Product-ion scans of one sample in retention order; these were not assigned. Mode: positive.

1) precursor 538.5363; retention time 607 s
124.9350 <4> 158.9622 <4> 169.0840 <3> 176.0671 <4> 197.0372 <3> 200.9500 <9> 216.9009 <3> 282.2761 <4> 311.2763 <3> 333.0139 <3> 347.7814 <3> 536.4847 <4> 538.5341 <100>

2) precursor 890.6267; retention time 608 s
146.9874 <3> 158.9472 <3> 216.9003 <5> 218.9164 <5> 226.9497 <20> 484.2170 <3> 498.9072 <4> 571.3416 <3> 639.4406 <3> 639.5037 <9> 640.5065 <7> 696.4967 <3> 720.5495 <3> 763.4949 <4> 764.4753 <4> 765.5040 <4> 822.3971 <3> 822.4458 <3> 822.4916 <4> 822.6425 <100> 822.7515 <4> 823.6493 <41> 824.4854 <4> 824.5739 <8> 824.6511 <10> 825.5830 <4> 825.6447 <4> 845.6643 <4>

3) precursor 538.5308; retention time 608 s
129.9883 <3> 200.9512 <14> 216.9170 <5> 228.0922 <3> 256.2575 <5> 264.2674 <4> 282.2758 <4> 283.2852 <4> 286.2433 <3> 299.2892 <3> 302.1351 <4> 535.3367 <3> 536.5312 <4> 538.5303 <100>

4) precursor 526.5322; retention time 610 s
160.1288 <4> 256.0190 <4> 267.1252 <4> 288.3318 <4> 524.3704 <6> 524.4096 <9> 524.5158 <18> 526.5343 <100>

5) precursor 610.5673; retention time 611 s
134.9982 <16> 200.9516 <52> 216.9205 <14> 218.9201 <9> 226.9502 <11> 255.2174 <11> 256.2353 <6> 268.9550 <6> 270.9682 <26> 282.2688 <6> 283.1837 <14> 283.2603 <100> 284.2643 <51> 300.2337 <6> 311.2921 <19> 325.2023 <11> 336.9022 <11> 338.3511 <6> 607.4998 <9> 608.4385 <7> 608.5250 <8>

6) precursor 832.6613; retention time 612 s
134.9995 <7> 184.0739 <11> 200.9609 <3> 203.0410 <3> 216.9188 <7> 218.9026 <3> 218.9218 <3> 226.8975 <5> 226.9518 <27> 246.0165 <5> 270.9581 <5> 282.1766 <3> 298.0356 <4> 300.1559 <4> 301.1441 <5> 305.2596 <4> 312.0355 <3> 352.9013 <4> 362.9044 <4> 422.8453 <4> 553.4850 <5> 559.5024 <4> 615.4380 <3> 615.4972 <3> 629.4891 <4> 649.5096 <5> 739.4984 <3> 832.6638 <100>

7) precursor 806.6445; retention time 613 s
134.9884 <5> 146.9807 <8> 158.9650 <5> 184.0718 <32> 185.0838 <5> 200.9474 <4> 216.9206 <11> 226.9526 <14> 234.0252 <3> 238.1455 <3> 252.2661 <5> 264.2228 <3> 264.2677 <15> 265.2600 <6> 270.9733 <11> 282.2617 <5> 327.0759 <4> 401.2829 <3> 437.2245 <3> 605.5584 <5> 612.5786 <3> 613.2443 <3> 627.5203 <4> 735.4573 <3> 736.4412 <3> 751.5148 <9> 804.5175 <3> 806.6494 <100>

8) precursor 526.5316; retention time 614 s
136.0094 <3> 184.9697 <5> 196.9769 <4> 226.9440 <4> 238.1288 <3> 256.1873 <4> 259.2146 <4> 367.1168 <3> 524.4181 <5> 524.5276 <16> 526.5314 <100>

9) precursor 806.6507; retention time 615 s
146.9839 <4> 158.9660 <5> 184.0741 <16> 185.0759 <2> 200.9556 <2> 203.0594 <2> 216.9076 <2> 226.9482 <6> 264.2184 <2> 264.2633 <10> 270.9682 <3> 270.9880 <3> 282.2798 <4> 307.2987 <2> 338.9625 <2> 479.2141 <1> 605.4136 <2> 605.5415 <2> 627.5401 <3> 644.5948 <2> 741.5164 <2> 741.5575 <2> 749.5046 <2> 751.4933 <2> 751.5618 <2> 803.6114 <2> 804.6099 <2> 806.6513 <100>

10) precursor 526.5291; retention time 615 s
95.0253 <2> 142.1626 <2> 243.1893 <2> 481.2329 <3> 523.6041 <2> 524.5156 <7> 526.5323 <100>

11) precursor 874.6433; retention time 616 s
158.9519 <7> 200.9496 <4> 216.8825 <3> 216.9239 <4> 218.9090 <5> 226.9519 <16> 239.1422 <4> 270.9609 <4> 270.9838 <8> 293.1553 <4> 309.1956 <3> 312.1783 <3> 359.2603 <3> 430.9189 <3> 431.9354 <3> 602.5416 <3> 627.5413 <3> 735.4751 <3> 806.4699 <6> 806.6505 <100> 807.5457 <6> 807.6576 <52> 808.6031 <6> 808.6525 <9> 809.5944 <4> 809.6608 <3> 810.6044 <8> 828.6290 <6>

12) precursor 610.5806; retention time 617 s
135.0040 <20> 181.0810 <5> 195.0444 <6> 200.9471 <37> 216.9241 <7> 255.2253 <10> 268.3037 <6> 270.9669 <22> 272.0655 <7> 283.1762 <7> 283.2630 <100> 284.2638 <38> 311.2876 <7> 325.2095 <13> 326.2100 <6> 327.2234 <9> 336.8901 <5> 343.1780 <7> 472.8829 <6> 567.4360 <7> 607.4483 <8> 608.5118 <6> 610.5778 <34>

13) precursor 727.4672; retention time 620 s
146.9763 <8> 158.9537 <7> 164.9986 <6> 184.0727 <13> 215.1251 <4> 216.9269 <6> 226.9396 <5> 270.9732 <4> 315.2333 <6> 357.1809 <5> 542.4912 <19> 543.4993 <9> 544.5076 <5> 591.3753 <8> 591.4960 <100> 592.2864 <4> 592.4920 <33> 593.4903 <14> 660.6208 <4> 666.4801 <13> 667.4828 <9> 668.4592 <6> 668.4910 <5> 685.4421 <40> 686.4519 <24> 687.4062 <6> 688.4215 <4> 725.5743 <8>

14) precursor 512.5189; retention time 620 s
135.0011 <6> 158.9676 <3> 283.2578 <3> 510.5015 <6> 512.5181 <100>

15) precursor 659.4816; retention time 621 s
181.0911 <3> 200.9441 <3> 264.2627 <4> 294.1566 <4> 301.1479 <5> 301.2074 <7> 570.4761 <3> 590.4384 <4> 591.2927 <3> 591.3258 <4> 591.4912 <100> 592.3926 <7> 592.4920 <37> 593.4531 <5> 593.4982 <8> 656.5793 <4> 657.5225 <5> 657.5623 <5> 659.4839 <4>

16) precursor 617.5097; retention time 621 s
150.1211 <5> 226.9568 <7> 233.0513 <6> 247.0887 <6> 249.0972 <23> 309.3177 <8> 328.9468 <7> 333.2398 <6> 334.9143 <5> 539.9912 <5> 540.0161 <7> 551.2896 <5> 614.5629 <8> 614.6640 <6> 615.4962 <11> 615.5400 <16> 617.5064 <100>

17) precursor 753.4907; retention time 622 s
111.1170 <1> 146.9803 <4> 158.9603 <8> 160.0330 <1> 164.0021 <2> 184.0797 <2> 187.0788 <1> 226.9499 <5> 447.2838 <2> 547.4824 <1> 617.3081 <2> 617.3621 <3> 617.4183 <11> 617.5107 <100> 618.3253 <3> 618.5092 <32> 619.2885 <1> 619.5109 <10> 620.4993 <1> 658.5232 <2> 686.6725 <2> 749.5949 <2> 750.6096 <2> 751.5881 <3>

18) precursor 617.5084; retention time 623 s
116.0720 <8> 161.1243 <5> 246.0098 <5> 247.0893 <14> 249.1079 <73> 250.0982 <5> 250.1154 <8> 290.9971 <5> 369.3474 <5> 483.2872 <6> 614.5458 <7> 615.4416 <10> 615.5366 <15> 617.5079 <100>

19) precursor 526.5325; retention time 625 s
207.0781 <1> 524.5172 <4> 526.5338 <100>

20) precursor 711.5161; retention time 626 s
120.9747 <5> 125.0717 <5> 159.1115 <5> 163.1397 <5> 216.9315 <6> 226.9507 <10> 263.9905 <5> 327.2260 <9> 341.1336 <6> 368.3550 <5> 373.2329 <6> 441.1653 <6> 642.5647 <5> 643.0792 <5> 643.5251 <100> 644.5278 <25> 645.5099 <11> 653.1447 <5> 708.5113 <5> 708.5644 <7> 709.1978 <5>

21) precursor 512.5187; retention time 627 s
144.0956 <4> 175.0239 <4> 176.0641 <6> 512.5167 <100>

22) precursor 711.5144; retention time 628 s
109.1007 <6> 134.9902 <7> 140.9775 <6> 177.0197 <6> 216.9273 <6> 226.9411 <7> 643.5204 <100> 644.3344 <6> 644.4491 <11> 644.5255 <40> 645.5395 <12>

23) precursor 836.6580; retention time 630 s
184.0754 <14> 216.9121 <3> 226.9514 <31> 236.0186 <3> 246.0100 <6> 262.0857 <4> 294.9183 <4> 312.0476 <4> 320.2204 <3> 321.2213 <3> 362.9081 <5> 430.8934 <4> 430.9241 <5> 518.1359 <3> 615.5388 <3> 616.4964 <3> 617.4805 <5> 617.5275 <4> 769.5696 <4> 834.5094 <3> 834.6669 <6> 836.6613 <100>

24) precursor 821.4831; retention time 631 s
127.1085 <5> 135.0025 <6> 137.1265 <7> 146.9759 <9> 158.9292 <9> 158.9649 <100> 176.0653 <6> 195.0860 <5> 226.8943 <5> 226.9510 <51> 319.2155 <5> 463.2209 <5> 539.0551 <5> 588.5106 <5> 617.5096 <37> 618.4516 <6> 618.4919 <8> 618.5245 <10> 639.4293 <9> 639.4919 <19> 640.4851 <5> 641.4127 <6> 641.5330 <11> 688.5444 <9> 763.4885 <19> 765.4950 <5> 819.5386 <6>

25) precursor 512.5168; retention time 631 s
135.0116 <5> 176.0657 <5> 283.2598 <8> 419.2181 <5> 474.0804 <5> 512.5173 <100>

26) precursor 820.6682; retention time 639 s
135.0015 <6> 146.9855 <3> 158.9641 <35> 159.9683 <3> 184.0753 <7> 216.9216 <4> 218.9233 <4> 226.9515 <34> 227.9560 <5> 270.9922 <3> 319.1758 <3> 320.2239 <3> 344.2169 <3> 450.2110 <3> 503.3762 <3> 569.4410 <3> 616.5624 <11> 617.5253 <7> 617.5781 <8> 639.4969 <12> 640.5176 <5> 685.6375 <3> 686.6638 <4> 687.6416 <4> 763.4595 <6> 764.4724 <3> 818.5535 <3> 820.6686 <100>

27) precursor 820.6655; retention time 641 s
146.9720 <5> 158.9646 <38> 200.9541 <5> 216.9174 <6> 225.0607 <4> 226.9528 <19> 227.1591 <4> 244.0420 <4> 410.8297 <5> 465.2527 <4> 565.0624 <4> 616.5230 <7> 616.5680 <4> 617.4901 <6> 639.3831 <4> 639.5046 <11> 641.5170 <4> 668.5963 <4> 686.6394 <11> 687.5851 <5> 752.5599 <6> 763.4882 <9> 765.5067 <5> 818.7458 <4> 820.6688 <100>

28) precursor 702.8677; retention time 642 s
158.9254 <3> 158.9648 <26> 159.9832 <3> 160.0401 <3> 176.0667 <4> 184.0737 <20> 185.0776 <3> 193.0657 <3> 226.9512 <100> 227.9560 <3> 228.9419 <3> 253.1210 <3> 294.8835 <3> 294.9333 <3> 311.0555 <3> 317.2013 <3> 319.2054 <4> 362.9231 <17> 430.9091 <3> 431.8999 <3> 559.4874 <3> 565.0131 <3> 631.4721 <4> 631.5140 <4> 632.5287 <6> 633.5228 <3> 670.4959 <3> 700.5942 <3>

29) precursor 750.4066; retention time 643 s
135.0036 <14> 146.9840 <4> 158.9588 <5> 216.9038 <6> 216.9246 <7> 226.9514 <15> 270.9783 <14> 327.2164 <4> 616.5460 <14> 617.5746 <7> 681.5042 <5> 685.4109 <4> 686.6093 <4> 686.6494 <5> 693.4489 <5> 709.2513 <13> 709.2816 <15> 709.3790 <100> 710.2070 <5> 710.2809 <7> 710.3812 <39> 711.1988 <6> 711.3793 <50> 712.2477 <4> 712.3071 <4> 712.3823 <14> 713.3781 <6> 750.4065 <8>

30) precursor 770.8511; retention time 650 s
95.0885 <3> 137.0620 <3> 158.9649 <14> 159.9660 <2> 161.0216 <3> 184.0655 <4> 184.9714 <3> 216.9193 <5> 226.9490 <100> 227.9212 <3> 227.9537 <8> 239.2156 <2> 294.9334 <6> 298.0256 <3> 343.0111 <3> 362.9196 <13> 363.9214 <3> 369.1219 <2> 430.9164 <6> 563.5365 <3> 631.5020 <4> 703.5432 <4> 705.5875 <5>

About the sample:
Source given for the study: animalia
Mass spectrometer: maXis
Preparation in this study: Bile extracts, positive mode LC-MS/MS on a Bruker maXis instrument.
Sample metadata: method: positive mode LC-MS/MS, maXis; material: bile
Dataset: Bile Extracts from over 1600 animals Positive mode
